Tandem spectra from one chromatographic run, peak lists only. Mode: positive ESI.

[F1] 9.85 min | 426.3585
426.357 100
337.206 7
367.284 7
373.239 6
319.190 6
355.212 5
182.169 5
135.078 4
123.121 4
266.262 4
339.265 4
93.072 4
264.198 4
269.089 4

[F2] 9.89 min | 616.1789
616.176 100
557.161 80
558.163 27
614.184 25
555.170 16
301.144 14
559.175 14
349.287 12
508.565 11
291.947 11
580.787 11
323.199 11
559.297 11
277.113 10

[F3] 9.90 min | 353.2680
353.265 100
313.216 19
293.251 18
235.169 15
321.241 14
275.962 13
217.190 13
341.027 13
199.179 13
276.101 13
351.242 12
225.137 10
121.098 10
335.300 9

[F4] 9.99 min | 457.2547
457.249 100
285.134 50
286.147 33
221.174 28
236.165 27
178.124 25
108.041 24
211.998 15
208.205 14
444.323 14
327.690 13
164.104 13
192.133 13
433.840 13

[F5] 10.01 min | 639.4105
639.406 100
155.010 6
135.008 5
405.276 5
324.886 5
289.128 5
486.890 4
323.199 4
255.110 4
553.308 4
434.877 4
563.011 4
408.970 4
553.171 4

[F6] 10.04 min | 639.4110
639.406 100
327.227 9
610.279 4
216.089 4
288.921 4
185.074 4
318.938 4
200.099 3
139.078 3
171.068 3
205.163 3
571.915 3
337.094 3
437.187 3

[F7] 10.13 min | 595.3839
595.382 100
171.068 4
274.084 4
347.173 4
488.653 3
299.672 3
592.670 3
509.244 3
510.281 3
294.936 3
345.109 2
593.106 2
144.989 2
565.096 2

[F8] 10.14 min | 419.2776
419.276 100
278.055 11
357.137 10
263.077 10
335.186 9
391.934 9
111.004 9
270.943 9
323.224 9
305.996 9
128.151 9
305.109 9
361.249 8
337.029 8

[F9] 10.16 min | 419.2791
419.277 100
333.167 12
247.062 7
371.212 6
416.202 6
203.874 5
233.947 5
340.913 5
378.273 5
185.098 5
229.913 5
349.915 5
361.135 5
184.068 5

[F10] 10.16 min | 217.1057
217.105 100
173.104 17
166.009 16
97.992 16
186.129 15
110.103 13
174.989 12
192.995 11
157.098 9
205.934 8
214.929 7
175.994 5

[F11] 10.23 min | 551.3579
551.356 100
184.074 95
270.311 10
183.957 9
124.998 8
166.060 8
258.113 7
250.950 7
185.078 7
474.044 7
305.161 6
332.198 6
202.895 6
373.151 6

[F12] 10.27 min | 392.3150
392.313 100
390.292 32
249.056 18
366.449 15
354.944 15
278.925 15
286.201 14
348.005 14
119.018 14
269.938 14
335.157 14
109.100 14
184.075 14
297.890 14

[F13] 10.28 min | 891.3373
622.027 100
270.315 45
623.032 21
271.319 15
622.093 8
272.186 8
652.593 7
793.391 7
454.809 7
593.848 7
807.863 7
493.283 7
783.093 7
260.176 6

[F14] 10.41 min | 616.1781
616.178 100
557.158 71
498.144 31
558.166 23
548.873 21
543.161 20
614.190 15
499.157 13
385.964 13
559.153 13
593.363 13
469.117 13
100.982 13
550.338 12

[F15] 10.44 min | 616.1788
616.178 100
557.161 41
558.163 32
555.166 18
498.159 13
157.091 12
293.124 12
323.163 12
396.082 12
459.294 12
513.735 12
572.934 12
599.877 12
598.041 11

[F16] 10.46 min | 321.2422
321.237 100
181.941 19
302.095 16
319.265 16
279.082 15
319.233 15
298.952 13
150.130 12
203.102 12
197.878 11
154.963 11
184.944 11
250.005 11
311.022 10

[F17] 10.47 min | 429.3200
429.317 100
426.823 31
301.138 18
337.651 18
154.998 13
394.982 13
311.342 12
427.315 12
264.279 12
312.287 12
426.415 12
386.176 12
425.281 12
311.300 11

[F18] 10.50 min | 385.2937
385.291 100
286.063 14
201.014 14
364.232 14
347.912 13
162.995 13
320.967 12
184.071 12
157.101 11
184.939 11
342.241 11
252.943 10
111.120 10
327.222 10

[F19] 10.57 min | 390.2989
390.300 100
240.932 13
278.088 12
149.028 9
242.006 9
365.300 9
329.234 9
233.038 9
241.059 8
247.238 8
324.044 8
360.988 8
179.014 8
220.133 8

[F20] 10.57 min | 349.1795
349.178 100
125.980 14
140.958 11
318.988 11
179.995 10
309.202 10
291.277 9
301.124 9
347.211 9
244.928 9
289.240 9
236.964 9
264.273 8
280.903 8

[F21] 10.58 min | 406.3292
184.074 100
264.268 54
125.000 19
398.841 12
236.168 12
335.768 12
406.329 12
265.266 12
398.331 12
238.188 11
235.160 11
249.955 11
256.058 10
370.802 10

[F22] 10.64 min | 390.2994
390.296 100
149.018 9
340.091 5
335.194 5
329.964 5
360.002 4
371.262 4
100.970 4
359.092 4
107.968 4
191.081 4
321.920 4
350.884 4
226.102 3

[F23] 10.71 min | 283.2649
283.267 100
147.120 30
177.160 29
175.153 28
143.095 27
149.132 24
251.137 24
204.870 23
113.094 22
270.217 22
97.991 21
246.231 21
230.221 15
253.882 13

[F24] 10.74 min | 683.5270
338.236 100
384.241 57
683.526 51
356.247 49
637.513 25
339.241 21
326.235 17
308.227 14
344.252 13
385.256 12
386.239 12
357.251 11
385.247 9
172.117 9

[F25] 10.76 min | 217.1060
217.105 100
188.134 14
100.956 10
131.001 9
155.054 9
202.099 9
159.103 8
199.139 8
187.121 6

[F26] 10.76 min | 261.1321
261.131 100
222.104 16
256.192 14
219.891 12
243.165 12
216.142 11
258.275 11
169.958 11
177.064 11
259.118 11
168.062 10
192.042 10
136.116 10
167.026 10

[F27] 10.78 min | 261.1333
261.129 100
176.028 12
203.145 10
171.031 10
226.974 9
244.056 9
160.903 9
181.158 9
219.107 9
259.282 8
116.051 7
180.920 6
169.087 5

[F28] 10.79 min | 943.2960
322.272 100
323.273 33
644.016 19
645.012 5
324.275 5
413.916 5
372.866 5
136.009 4
328.227 4
135.004 4
356.130 4
598.868 4
494.858 4
596.353 4

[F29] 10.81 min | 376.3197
376.319 100
224.916 14
244.881 13
315.238 12
240.942 11
329.101 11
374.295 11
210.884 11
333.211 11
292.947 10
374.197 10
149.021 9
208.153 9
262.922 9

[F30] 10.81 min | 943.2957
322.272 100
644.017 32
323.277 23
817.007 12
322.227 10
687.146 10
274.958 10
132.988 10
134.999 9
336.084 9
644.998 9
324.278 9
369.905 9
547.103 8

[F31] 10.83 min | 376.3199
376.317 100
238.962 8
370.273 7
166.166 6
169.106 6
130.999 6
136.932 6
337.161 6
147.081 5
168.868 5
286.309 5
313.097 5
265.280 5
292.069 5

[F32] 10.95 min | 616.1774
616.177 100
557.163 84
558.170 30
532.346 19
341.159 18
498.159 17
307.205 16
486.939 16
499.148 16
551.651 15
162.949 15
614.202 15
614.244 15
115.095 14

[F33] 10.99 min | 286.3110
286.311 100
220.934 16
119.083 9
151.977 8
157.101 8
172.924 8
175.205 8
284.332 8
158.967 7
243.938 7
284.292 7
156.906 7
224.099 7
270.848 7

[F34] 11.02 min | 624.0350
622.030 100
540.006 11
477.987 8
475.990 5
393.974 4
331.952 4
558.025 4
455.985 3
413.977 3
351.960 3
541.008 3
287.946 2
624.026 2
352.947 2

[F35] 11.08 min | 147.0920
135.104 100
134.097 89
130.974 26
104.006 23
128.950 23
131.969 23
105.052 22
106.003 22
121.969 21
133.958 19
147.093 19
121.089 18
125.939 17
117.059 17

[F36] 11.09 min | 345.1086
345.106 100
156.139 35
286.309 7
228.021 5
246.047 5
196.913 4
172.109 4
163.076 4
184.067 4
264.256 4
121.093 4
195.981 4
214.914 4
321.141 3

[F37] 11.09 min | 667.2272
345.106 100
346.108 14
156.138 12
347.103 4
363.112 3
348.102 2
100.080 1
511.869 1
627.234 1
640.824 1
376.885 1
371.035 1
416.933 1
657.976 1

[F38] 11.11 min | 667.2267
345.107 100
346.108 22
156.138 13
347.104 11
157.143 2
658.395 2
555.411 2
348.116 2
347.059 2
577.128 2
282.276 2
348.204 2
342.035 2
172.118 2

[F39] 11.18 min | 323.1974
323.195 100
156.137 21
285.279 10
321.252 10
145.099 10
165.126 10
173.159 10
321.149 9
279.091 8
306.083 8
277.097 8
321.181 8
281.030 7
299.093 7

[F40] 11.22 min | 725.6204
374.302 100
375.306 25
376.317 10
385.187 7
222.938 6
375.152 6
723.581 6
321.816 6
469.156 5
439.224 5
694.374 5
261.131 5
362.161 5
476.087 5

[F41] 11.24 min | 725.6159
374.301 100
326.873 15
356.919 14
670.429 14
376.298 13
545.466 13
676.757 13
595.911 12
667.434 12
352.833 12
306.278 12
118.994 11
382.380 11
405.188 11

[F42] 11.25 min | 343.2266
343.224 100
184.075 12
163.073 8
128.954 8
340.256 6
185.041 6
265.082 6
197.086 6
304.261 6
255.988 6
277.054 6
299.910 5
314.186 5
240.093 5

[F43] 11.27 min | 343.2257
343.226 100
341.214 20
304.265 18
183.903 15
124.996 11
184.070 11
304.678 11
192.070 11
287.300 11
305.255 11
286.124 10
253.080 10
341.262 10
137.142 10

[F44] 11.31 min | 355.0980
156.137 100
355.100 20
225.947 14
336.293 14
353.326 13
172.965 13
118.961 12
220.940 11
165.912 11
278.235 10
317.181 9
157.138 9
211.179 9
353.229 9

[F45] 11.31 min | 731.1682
377.079 100
374.301 24
378.082 19
379.074 14
380.073 7
156.139 6
375.307 6
185.071 5
184.073 5
592.573 5
591.570 4
255.912 3
128.149 3
475.310 3

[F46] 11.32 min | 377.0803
377.077 100
374.299 14
375.302 12
356.859 4
321.045 4
339.229 4
246.125 4
198.965 3
156.134 3
169.984 3
375.203 3
118.045 3
204.927 3
356.968 3

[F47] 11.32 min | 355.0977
156.137 100
353.321 16
355.095 16
293.902 13
205.164 13
198.881 13
100.076 12
254.085 12
206.880 11
321.324 11
251.061 11
303.176 11
315.284 11
331.306 11

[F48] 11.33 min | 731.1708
377.077 100
374.300 20
379.076 17
378.082 15
419.274 11
421.337 10
591.565 10
375.309 9
184.072 9
605.256 8
172.123 7
593.561 7
417.271 7
522.992 7

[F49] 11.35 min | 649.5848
336.288 100
337.292 19
356.874 14
390.301 12
158.960 11
510.969 11
366.975 11
337.113 11
630.558 10
315.012 10
334.214 9
335.258 9
405.998 9
584.857 9

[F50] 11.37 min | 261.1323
261.132 100
222.171 11
172.113 11
135.103 8
217.132 8
259.125 8
235.035 7
259.285 7
192.017 7
142.999 6
245.071 6
156.894 6
245.223 6
232.160 5

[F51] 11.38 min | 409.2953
264.266 100
184.073 80
394.348 24
265.274 18
124.998 16
343.280 12
135.122 11
135.006 11
370.824 11
391.076 11
104.106 11
241.090 11
133.103 11
272.199 11

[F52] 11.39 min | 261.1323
261.132 100
222.179 14
259.281 11
175.013 9
196.969 8
121.102 7
184.947 7
228.175 6
259.079 5
259.185 4

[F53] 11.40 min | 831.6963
184.074 100
831.705 29
185.073 28
652.590 23
494.559 19
623.606 16
644.017 15
775.243 14
829.692 13
521.091 13
828.703 13
746.843 13
430.005 13
795.752 12

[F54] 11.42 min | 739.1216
172.116 100
739.114 65
401.022 50
403.020 35
116.052 32
402.026 22
173.116 12
421.029 7
419.031 7
404.021 7
422.036 4
405.025 3
174.112 3
735.390 3

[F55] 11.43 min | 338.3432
172.115 100
116.053 32
173.118 14
322.333 3
172.976 3
174.112 3
297.135 3
273.883 2
319.862 2
318.884 2
172.194 2
203.911 2
135.001 2
265.150 2

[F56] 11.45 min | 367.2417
367.239 100
172.118 16
365.135 11
346.062 10
221.189 10
103.052 10
141.952 9
116.055 9
286.309 9
309.249 9
135.951 9
161.132 9
273.926 9
333.215 9

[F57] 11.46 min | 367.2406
367.239 100
135.115 7
294.865 6
172.117 6
216.177 6
270.112 6
294.964 6
333.215 5
182.059 5
166.987 5
205.027 5
156.137 5
327.229 5
173.128 5

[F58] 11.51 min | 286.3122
286.311 100
93.074 11
240.272 9
109.107 9
163.109 9
175.113 9
239.966 9
147.117 8
183.017 8
271.123 8
263.154 8
120.093 8
123.117 8
231.179 7

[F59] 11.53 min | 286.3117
286.309 100
230.163 12
284.289 12
121.065 9
186.949 8
271.133 8
119.085 8
194.116 7
268.295 7
200.095 7
142.070 7
259.016 6
239.181 6
255.107 6

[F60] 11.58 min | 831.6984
184.073 100
146.981 36
652.608 26
424.957 18
612.611 17
630.673 15
185.082 14
404.335 14
776.593 14
98.984 13
761.859 13
829.678 13
631.598 13
828.697 13

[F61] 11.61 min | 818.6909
184.074 100
815.686 26
814.688 20
816.700 18
185.078 17
591.832 6
774.756 6
809.663 6
359.228 6
332.028 6
522.956 6
380.192 5
509.724 5
407.254 5

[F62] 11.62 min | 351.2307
351.229 100
335.300 18
349.275 18
349.185 15
289.300 10
191.141 10
307.320 10
265.260 9
317.276 9
349.231 9
301.757 9
194.199 9
309.208 8
124.970 8

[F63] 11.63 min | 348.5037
330.250 100
273.195 64
179.040 62
268.949 62
141.066 61
175.108 61
278.902 61
251.095 57
250.248 55
260.170 54
201.167 53
281.233 53
184.076 50
226.120 50

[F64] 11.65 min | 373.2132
373.211 100
135.122 8
279.990 8
305.175 7
328.942 7
362.225 7
328.996 7
180.171 7
128.117 7
159.110 6
129.052 6
371.248 6
223.108 6
332.249 5

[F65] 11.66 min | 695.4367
367.195 100
368.195 16
467.166 11
352.213 11
693.588 11
156.944 10
218.971 10
247.883 10
467.231 9
495.261 9
370.196 9
257.082 9
689.537 9
371.189 9

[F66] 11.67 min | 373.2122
373.212 100
329.133 13
131.088 11
222.137 10
371.273 10
329.213 10
371.355 9
200.087 9
371.187 9
135.119 9
299.114 9
348.993 8
229.922 8
252.928 8

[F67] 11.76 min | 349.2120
349.208 100
131.088 10
310.237 10
347.166 9
286.036 9
300.841 9
312.242 8
324.722 8
338.145 8
337.132 8
241.161 8
310.903 8
309.220 7
137.042 7

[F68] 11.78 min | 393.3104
393.308 100
226.221 23
184.074 14
183.027 10
361.294 10
128.995 9
304.115 9
265.951 8
391.084 8
292.216 8
359.168 8
343.169 8
367.128 7
391.301 7

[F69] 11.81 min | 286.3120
286.310 100
268.293 12
187.075 9
150.953 9
259.240 9
93.072 9
172.118 9
147.122 8
220.940 8
201.884 8
121.069 8
155.084 8
161.097 8
284.297 7

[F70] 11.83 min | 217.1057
217.105 100
102.951 10
148.077 10
182.116 9
162.015 9
101.034 8
193.003 8
176.975 8
156.092 7
203.167 7
191.034 7

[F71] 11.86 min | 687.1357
376.319 100
325.209 23
184.073 21
409.217 14
426.319 13
320.199 12
152.129 11
549.942 11
372.194 11
286.858 10
171.128 10
319.192 10
245.071 9
267.150 9

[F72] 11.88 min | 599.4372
319.195 100
337.205 90
338.208 20
320.197 19
317.242 18
286.311 14
355.219 13
153.127 10
321.193 10
265.255 9
297.271 9
599.437 9
149.135 7
462.704 6

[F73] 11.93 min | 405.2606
337.272 100
338.271 65
264.269 49
184.076 48
125.000 23
325.267 17
99.079 16
398.828 15
396.304 15
265.273 14
172.113 14
392.261 13
193.956 13
385.296 13

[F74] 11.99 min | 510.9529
347.292 100
510.951 99
384.274 71
366.265 69
369.206 66
328.322 57
350.306 43
356.300 35
347.801 31
509.262 28
354.256 26
365.304 25
310.314 22
348.766 22

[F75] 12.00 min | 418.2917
350.302 100
351.308 36
184.076 8
185.112 7
139.008 7
161.112 7
187.007 7
293.210 7
352.321 6
255.206 5
130.026 5
331.267 5
109.101 5
306.226 5

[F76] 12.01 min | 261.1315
261.131 100
204.153 11
149.135 10
259.093 10
169.984 9
200.028 9
246.128 8
203.139 7
142.073 7
119.081 7
115.037 6
222.186 6
259.125 5
189.163 4

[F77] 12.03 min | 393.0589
172.115 100
393.053 89
116.053 29
204.088 24
173.118 9
227.078 7
350.303 5
188.971 5
351.308 5
174.113 4
191.067 4
220.018 4
279.015 4
194.186 3

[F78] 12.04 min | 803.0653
432.996 100
172.115 95
434.993 63
433.997 23
471.104 22
116.053 17
435.998 16
473.102 15
173.119 14
472.110 7
184.073 5
474.104 4
436.986 4
174.115 2

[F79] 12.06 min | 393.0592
172.116 100
393.055 68
116.052 20
204.090 10
173.120 9
188.968 6
174.109 5
264.266 5
350.297 4
189.967 4
391.330 3
227.072 3
377.179 2
205.093 2

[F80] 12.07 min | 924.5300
393.054 100
172.117 48
553.460 46
394.059 35
395.052 29
204.092 20
554.458 17
553.253 16
853.720 12
174.110 11
118.053 9
617.177 9
350.303 8
922.001 8

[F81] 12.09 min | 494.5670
494.564 100
163.056 12
172.118 10
270.979 10
354.263 10
204.136 9
323.768 9
460.182 9
291.118 8
173.122 8
230.245 8
476.313 8
491.336 7
205.118 7

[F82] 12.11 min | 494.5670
494.565 100
424.982 19
364.000 13
490.234 13
344.801 12
492.428 12
136.007 11
434.383 11
354.948 11
468.251 10
358.964 10
475.323 10
289.903 10
256.119 9

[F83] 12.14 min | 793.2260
432.994 100
172.116 67
471.104 51
434.988 47
184.072 35
433.993 35
627.236 33
135.001 24
116.054 23
156.130 22
605.532 21
793.223 18
577.507 16
629.238 16

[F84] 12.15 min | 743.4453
383.217 100
172.116 39
384.218 25
385.210 15
116.052 15
173.117 7
386.223 4
184.073 3
743.448 3
135.001 2
118.047 2
382.937 2
306.954 2
158.962 2

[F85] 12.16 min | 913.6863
383.216 100
172.116 37
384.222 27
385.212 23
173.117 15
571.178 13
550.652 12
813.308 12
167.995 12
174.106 11
661.007 11
425.166 11
384.012 11
328.891 11

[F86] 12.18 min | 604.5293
604.524 100
323.253 26
432.999 13
233.025 11
452.317 11
588.289 11
412.823 11
135.002 11
375.195 10
490.842 10
210.107 10
226.956 10
304.258 10
222.116 10

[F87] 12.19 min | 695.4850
383.215 100
172.115 88
335.255 27
384.218 24
385.212 20
116.053 14
264.272 8
326.826 8
251.181 7
693.473 7
435.209 7
337.117 7
239.107 7
415.216 7

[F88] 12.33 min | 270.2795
270.278 100
268.264 8
135.115 7
249.889 7
158.967 7
201.158 7
135.000 6
193.125 6
164.181 4

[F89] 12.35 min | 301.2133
301.209 100
258.253 21
240.240 20
299.118 15
257.254 11
276.266 9
210.197 8
259.272 8
95.085 8
282.269 7
197.078 7
277.269 7
188.173 6
259.248 6

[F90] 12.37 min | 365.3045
365.302 100
363.245 8
258.257 5
326.211 5
363.184 5
244.847 4
347.337 4
363.283 4
184.068 4
327.225 4
204.984 4
196.107 4
325.209 4
253.872 4

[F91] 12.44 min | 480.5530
439.133 100
480.548 59
441.130 49
172.117 18
116.054 14
174.009 10
284.017 9
478.392 8
211.127 8
440.135 8
242.985 8
288.029 8
463.316 8
194.127 8

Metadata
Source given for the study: mixed oral bacterial isolates
MS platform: maXis
Run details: material: biofilm extract
Data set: LCMS data from oral isolates during in vitro metabolism of sugar and lactate
Accession: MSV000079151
